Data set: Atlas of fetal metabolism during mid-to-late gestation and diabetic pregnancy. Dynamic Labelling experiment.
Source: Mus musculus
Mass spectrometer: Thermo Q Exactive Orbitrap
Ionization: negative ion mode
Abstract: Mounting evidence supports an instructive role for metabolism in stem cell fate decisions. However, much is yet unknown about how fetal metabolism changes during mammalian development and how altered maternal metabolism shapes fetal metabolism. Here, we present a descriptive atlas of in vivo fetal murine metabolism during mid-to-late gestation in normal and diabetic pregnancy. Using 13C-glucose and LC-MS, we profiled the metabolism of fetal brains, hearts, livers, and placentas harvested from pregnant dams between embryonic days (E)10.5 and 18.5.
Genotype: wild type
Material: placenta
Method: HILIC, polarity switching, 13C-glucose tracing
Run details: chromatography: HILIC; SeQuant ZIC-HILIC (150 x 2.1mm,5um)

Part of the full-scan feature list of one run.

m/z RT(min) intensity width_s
279.9060 4.19 2.7e4 136
133.0299 4.19 2.6e4 13
185.0444 4.19 2.5e4 70
192.9969 4.25 2.0e5 19
192.0642 4.25 1.5e5 16
71.0124 4.25 1.2e5 19
350.1081 4.25 1.2e5 26
92.0369 4.25 1.1e5 13
271.9744 4.25 9.8e4 19
291.9955 4.25 9.1e4 19
114.0229 4.25 8.2e4 16
118.0294 4.25 7.5e4 13
348.9517 4.25 7.2e4 19
272.9810 4.25 7.2e4 19
272.9886 4.25 5.6e4 19
192.0005 4.25 5.2e4 16
196.0069 4.25 4.8e4 16
92.0426 4.25 4.3e4 13
300.1112 4.25 4.1e4 13
366.9620 4.25 4.1e4 16
274.9847 4.25 3.1e4 16
125.8988 4.25 2.8e4 102
300.0385 4.25 2.8e4 19
107.0236 4.25 2.6e4 69
286.9112 4.25 2.6e4 26
260.9172 4.25 2.6e4 146
150.0659 4.25 2.6e4 118
236.1238 4.25 1.9e4 207
89.0184 4.30 1.7e5 22
89.0285 4.30 1.4e5 13
221.0112 4.30 1.4e5 19
217.0343 4.30 9.8e4 19
201.0563 4.30 9.6e4 13
287.9889 4.30 7.4e4 16
359.1237 4.30 6.3e4 19
272.9718 4.30 5.9e4 19
235.0813 4.30 5.3e4 19
346.0557 4.30 4.3e4 16
335.9013 4.30 4.1e4 22
234.0974 4.30 3.5e4 23
328.9242 4.30 2.9e4 45
205.0642 4.30 2.7e4 16
182.9874 4.30 2.2e4 122
72.9917 4.30 2.1e4 16
284.0233 4.30 1.9e4 38
406.9009 4.30 1.8e4 87
235.1328 4.30 1.7e4 158
328.0442 4.35 1.7e5 16
73.0281 4.35 1.4e5 19
223.0383 4.35 1.3e5 13
346.1180 4.35 1.2e5 19
293.0509 4.35 8.5e4 13
324.0737 4.35 7.5e4 16
176.0704 4.35 5.5e4 16
210.9306 4.35 4.8e4 32
224.0119 4.35 4.2e4 36
259.9200 4.35 4.2e4 152
262.0857 4.35 3.9e4 26
372.9696 4.35 3.6e4 13
168.0569 4.35 3.2e4 266
204.0866 4.41 2.0e5 32
360.0703 4.41 1.5e5 20
246.0563 4.41 1.3e5 39
208.9335 4.41 1.0e5 29
257.9240 4.41 6.0e4 155
375.0216 4.41 5.8e4 13
113.0230 4.41 5.7e4 20
161.0441 4.41 5.3e4 38
136.0269 4.41 5.0e4 16
202.0279 4.41 4.8e4 13
253.0377 4.41 3.9e4 13
330.1297 4.41 3.5e4 29
417.1783 4.41 3.5e4 23
122.9662 4.41 2.4e4 13
312.9075 4.41 2.2e4 36
141.0543 4.41 1.9e4 143
298.0229 4.46 9.7e4 16
196.0638 4.46 8.6e4 42
130.0804 4.46 7.9e4 10
219.0765 4.46 7.9e4 19
174.0758 4.46 5.6e4 44
229.0923 4.46 4.4e4 16
130.0785 4.46 3.3e4 13
141.0907 4.46 2.6e4 166
235.0384 4.46 2.4e4 13
305.2148 4.46 2.0e4 106
302.9273 4.46 1.9e4 13
294.2429 4.46 1.2e4 19
273.0755 4.52 1.2e5 13
230.1135 4.52 1.2e5 26
106.9794 4.52 3.3e4 13
418.1641 4.52 2.3e4 13
192.0324 4.52 1.8e4 13
275.9345 4.52 1.7e4 19
119.0336 4.57 1.3e5 16
116.0339 4.57 1.3e5 19
415.1821 4.57 3.9e4 19
153.0003 4.57 2.4e4 13
124.0390 4.57 1.4e4 19
163.1116 4.57 1.3e4 58
